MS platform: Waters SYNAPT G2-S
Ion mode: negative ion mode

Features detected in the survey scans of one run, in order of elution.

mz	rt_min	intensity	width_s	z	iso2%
519.0927	1.05	1.6e5	9	-	-
622.1800	1.05	1.4e5	7	-	-
249.0536	1.05	1.0e5	9	-	-
430.9110	1.05	9.1e4	9	-	-
341.9124	1.05	5.4e4	11	-	-
658.7377	1.05	4.7e4	19	-	-
317.0499	1.09	3.1e5	9	-	-
189.0408	1.09	3.1e5	9	-	-
395.9428	1.09	1.5e5	11	-	-
226.9841	1.09	1.4e5	48	-	-
240.0185	1.09	8.2e4	23	-	-
389.0824	1.09	7.6e4	9	-	-
553.8524	1.09	6.2e4	11	-	-
363.0871	1.09	5.9e4	9	-	-
246.0582	1.09	4.5e4	9	-	-
250.0423	1.13	4.9e5	15	-	-
287.0858	1.13	4.5e5	8	-	-
117.0188	1.13	4.2e5	11	-	-
183.0283	1.13	2.5e5	11	-	-
357.0863	1.13	2.2e5	13	-	-
252.9424	1.13	1.2e5	13	-	-
238.0349	1.13	1.2e5	29	-	-
503.0812	1.13	1.1e5	11	-	-
544.1053	1.13	1.1e5	8	-	-
151.0390	1.13	1.0e5	13	-	-
257.0750	1.13	7.2e4	9	-	-
334.9327	1.13	7.1e4	11	-	-
343.0847	1.13	6.9e4	12	-	-
130.0501	1.13	5.8e4	11	-	-
273.0676	1.13	5.3e4	13	-	-
241.0010	1.16	3.9e5	46	-	-
210.9916	1.16	2.7e5	38	-	-
335.1431	1.16	1.8e5	8	-	-
515.8101	1.16	1.5e5	40	-	-
227.0652	1.16	1.1e5	6	-	-
651.7415	1.16	1.1e5	10	-	-
499.8378	1.16	1.0e5	29	-	-
334.8315	1.16	8.3e4	50	-	-
181.0192	1.16	8.1e4	14	-	-
531.7870	1.16	7.7e4	34	-	-
760.6290	1.16	7.7e4	9	-	-
315.0025	1.16	7.4e4	15	-	-
433.1072	1.16	7.3e4	8	-	-
418.1019	1.16	7.0e4	19	-	-
728.6739	1.16	6.9e4	11	-	-
673.7138	1.16	6.6e4	30	-	-
339.0875	1.16	6.5e4	13	-	-
793.6693	1.16	5.9e4	10	-	-
689.6903	1.16	5.3e4	26	-	-
363.9139	1.16	5.2e4	15	-	-
330.9691	1.16	5.0e4	14	-	-
162.0222	1.16	5.0e4	12	-	-
619.7862	1.16	4.5e4	10	-	-
825.6124	1.16	4.5e4	16	-	-
377.0836	1.16	4.5e4	28	-	-
350.8109	1.16	4.4e4	36	-	-
294.9704	1.16	4.4e4	12	-	-
533.7873	1.16	3.7e4	10	-	-
537.7871	1.16	3.5e4	14	-	-
470.7651	1.16	3.1e4	9	-	-
214.8883	1.16	3.1e4	11	-	-
161.0447	1.20	4.0e5	17	1	-
267.0711	1.20	2.6e5	8	-	-
444.0219	1.20	1.8e5	10	-	-
243.0962	1.20	1.6e5	10	-	-
422.0490	1.20	1.2e5	12	-	-
289.0529	1.20	1.2e5	12	-	-
243.0085	1.20	1.2e5	8	-	-
172.0604	1.20	1.1e5	10	-	-
635.7630	1.20	1.0e5	21	-	-
308.0912	1.20	8.2e4	21	-	-
301.0519	1.20	7.7e4	10	-	-
341.9569	1.20	6.9e4	10	-	-
184.0597	1.20	6.5e4	16	-	-
392.9357	1.20	4.5e4	10	-	-
667.7157	1.20	4.4e4	10	-	-
296.9674	1.20	4.1e4	10	-	-
165.0234	1.23	4.2e5	12	-	-
206.9951	1.23	3.1e5	14	-	-
274.9880	1.23	2.3e5	12	-	-
447.9940	1.23	2.2e5	8	-	-
355.0801	1.23	1.6e5	31	-	-
147.0650	1.23	1.2e5	14	-	-
133.0497	1.23	1.0e5	19	-	-
477.8468	1.23	7.7e4	42	-	-
316.1116	1.23	7.0e4	17	-	-
203.9714	1.23	6.9e4	10	-	-
784.5922	1.23	6.8e4	10	-	-
771.6898	1.23	6.2e4	15	-	-
323.0892	1.23	6.1e4	32	-	-
428.8775	1.23	5.2e4	19	-	-
182.0106	1.23	4.0e4	13	-	-
235.0558	1.23	3.4e4	14	-	-
174.0764	1.26	5.4e5	10	-	-
460.0123	1.26	4.8e5	21	1	20
309.0745	1.26	3.8e5	10	-	-
344.0384	1.26	3.4e5	8	-	-
160.0068	1.26	2.0e5	6	-	-
176.9851	1.26	1.7e5	10	-	-
582.8039	1.26	1.4e5	10	-	-
220.9757	1.26	1.4e5	10	-	-
207.9916	1.26	1.4e5	14	-	-
446.8803	1.26	1.3e5	8	-	-
230.0655	1.26	1.2e5	10	-	-
226.0035	1.26	1.1e5	10	-	-
566.8265	1.26	1.1e5	14	-	-
471.0675	1.26	9.6e4	8	-	-
408.9224	1.26	8.9e4	21	-	-
438.0592	1.26	8.7e4	8	-	-
430.9034	1.26	8.5e4	21	-	-
287.0297	1.26	7.4e4	27	-	-
294.0258	1.26	6.9e4	15	-	-
232.0307	1.26	6.4e4	15	-	-
341.0514	1.26	5.7e4	12	-	-
414.0798	1.26	4.9e4	8	-	-
390.9194	1.26	4.5e4	17	-	-
280.0815	1.26	4.1e4	14	-	-
310.9629	1.30	2.9e5	13	-	-
253.0416	1.30	2.5e5	8	-	-
139.0065	1.30	2.0e5	6	-	-
298.0681	1.30	1.5e5	8	-	-
653.1479	1.30	1.4e5	8	-	-
403.0096	1.30	1.1e5	11	-	-
512.0657	1.30	9.5e4	23	-	-
209.0240	1.30	8.9e4	30	-	-
598.7793	1.30	8.6e4	10	-	-
198.9073	1.30	8.6e4	46	-	-
353.0577	1.30	8.6e4	32	-	-
809.6362	1.30	6.6e4	32	-	-
309.9967	1.30	6.5e4	15	-	-
402.0688	1.30	6.2e4	17	-	-
482.0780	1.30	5.7e4	15	-	-
637.7504	1.30	4.4e4	29	-	-
138.0552	1.33	5.5e5	6	-	-
624.6815	1.33	2.6e5	27	-	-
273.9905	1.33	2.6e5	23	-	-
504.7358	1.33	2.5e5	42	-	-
144.0658	1.33	2.2e5	8	-	-
248.0226	1.33	1.9e5	19	-	-
646.6665	1.33	1.9e5	34	-	-
308.9848	1.33	1.8e5	8	-	-
186.0760	1.33	1.7e5	11	-	-
510.7403	1.33	1.7e5	36	-	-
391.0780	1.33	1.5e5	11	-	-
782.5953	1.33	1.5e5	19	-	-
167.0202	1.33	1.5e5	11	-	-
526.7153	1.33	1.4e5	38	-	-
630.6903	1.33	1.4e5	40	-	-
662.6414	1.33	1.4e5	36	-	-
374.8136	1.33	1.1e5	38	-	-
390.7885	1.33	1.0e5	38	-	-
499.8282	1.33	1.0e5	21	-	-
145.0509	1.33	1.0e5	15	-	-
143.0346	1.33	9.5e4	24	-	-
651.7300	1.33	8.9e4	23	-	-
784.5779	1.33	8.9e4	21	-	-
902.5379	1.33	8.7e4	17	-	-
338.0493	1.33	8.6e4	26	-	-
648.6598	1.33	8.6e4	33	-	-
750.6430	1.33	8.4e4	10	-	-
399.0430	1.33	8.1e4	14	-	-
259.0921	1.33	7.7e4	21	-	-
918.5117	1.33	7.0e4	8	-	-
664.6364	1.33	6.8e4	36	-	-
804.5688	1.33	6.2e4	16	-	-
379.8815	1.33	6.0e4	19	-	-
632.6814	1.33	5.8e4	25	-	-
528.7117	1.33	5.8e4	31	-	-
512.7350	1.33	5.6e4	29	-	-
788.5940	1.33	5.5e4	13	-	-
800.5584	1.33	5.3e4	17	-	-
793.6540	1.33	5.3e4	19	-	-
542.6888	1.33	5.1e4	38	-	-
370.8128	1.33	4.7e4	16	-	-
820.5359	1.33	4.6e4	17	-	-
811.6313	1.33	4.4e4	17	-	-
370.9946	1.33	4.2e4	17	-	-
406.7644	1.33	3.7e4	21	-	-
237.0900	1.36	5.6e5	9	-	-
188.0020	1.36	5.3e5	11	-	-
231.9919	1.36	2.6e5	15	-	-
760.1506	1.36	2.6e5	9	-	-
250.0370	1.36	2.1e5	23	-	-
440.0767	1.36	1.6e5	30	-	-
340.0643	1.36	1.6e5	11	-	-
487.0813	1.36	1.0e5	11	-	-
256.9819	1.36	9.7e4	23	-	-
422.0592	1.36	9.3e4	25	-	-
319.0585	1.36	7.5e4	15	-	-
357.0393	1.36	7.5e4	9	-	-
317.0426	1.36	6.7e4	13	-	-
864.5699	1.36	6.3e4	25	-	-
228.9985	1.36	5.7e4	12	-	-
410.9382	1.36	5.6e4	11	-	-
328.9541	1.36	5.2e4	21	-	-
267.0168	1.36	4.0e4	11	-	-
373.1106	1.40	5.4e5	9	1	-
252.0523	1.40	3.0e5	13	-	-
230.1129	1.40	2.8e5	9	-	-
183.0302	1.40	2.7e5	19	-	-
